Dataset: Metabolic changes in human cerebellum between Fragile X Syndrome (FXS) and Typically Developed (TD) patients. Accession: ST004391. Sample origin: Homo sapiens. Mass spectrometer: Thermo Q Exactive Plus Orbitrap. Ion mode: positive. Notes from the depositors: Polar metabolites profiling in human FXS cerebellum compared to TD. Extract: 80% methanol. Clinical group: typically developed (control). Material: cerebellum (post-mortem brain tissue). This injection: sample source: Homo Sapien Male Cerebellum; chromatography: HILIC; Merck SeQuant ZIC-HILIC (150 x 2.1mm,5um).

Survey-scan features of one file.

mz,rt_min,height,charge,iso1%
403.236,2.86,2.7e4,-,-
198.185,2.86,2.2e4,-,-
155.107,2.86,2.1e4,-,-
134.081,2.88,5.1e4,-,-
206.025,2.88,4.7e4,-,-
709.515,2.88,4.3e4,-,-
400.305,2.88,3.2e4,-,-
667.642,2.88,2.6e4,-,-
853.803,2.88,2.5e4,-,-
206.139,2.91,2.3e5,1,10
696.649,2.91,5.2e4,-,-
89.060,2.91,5.1e4,-,-
186.222,2.91,2.8e4,-,-
227.175,2.91,2.6e4,-,-
89.073,2.91,2.6e4,-,-
286.144,2.93,1.9e5,-,-
84.045,2.93,7.2e4,-,-
824.768,2.93,4.1e4,-,-
186.185,2.93,3.2e4,-,-
222.079,2.93,2.9e4,-,-
111.044,2.93,2.8e4,-,-
200.201,2.93,2.7e4,-,-
200.237,2.93,2.7e4,-,-
129.139,2.93,2.5e4,-,-
850.783,2.93,2.4e4,-,-
304.300,2.93,2.4e4,-,-
154.123,2.93,2.3e4,-,-
182.190,2.93,2.3e4,-,-
258.170,2.93,2.2e4,-,-
193.122,2.93,2.2e4,-,-
204.069,2.96,6.9e4,-,-
183.113,2.96,5.4e4,-,-
355.011,2.96,5.2e4,-,-
119.090,2.96,3.3e4,-,-
297.058,2.98,3.0e4,-,-
341.180,2.98,2.3e4,-,-
84.064,2.98,2.1e4,-,-
118.069,3.01,8.9e4,-,-
464.031,3.01,8.4e4,-,-
188.139,3.01,5.9e4,-,-
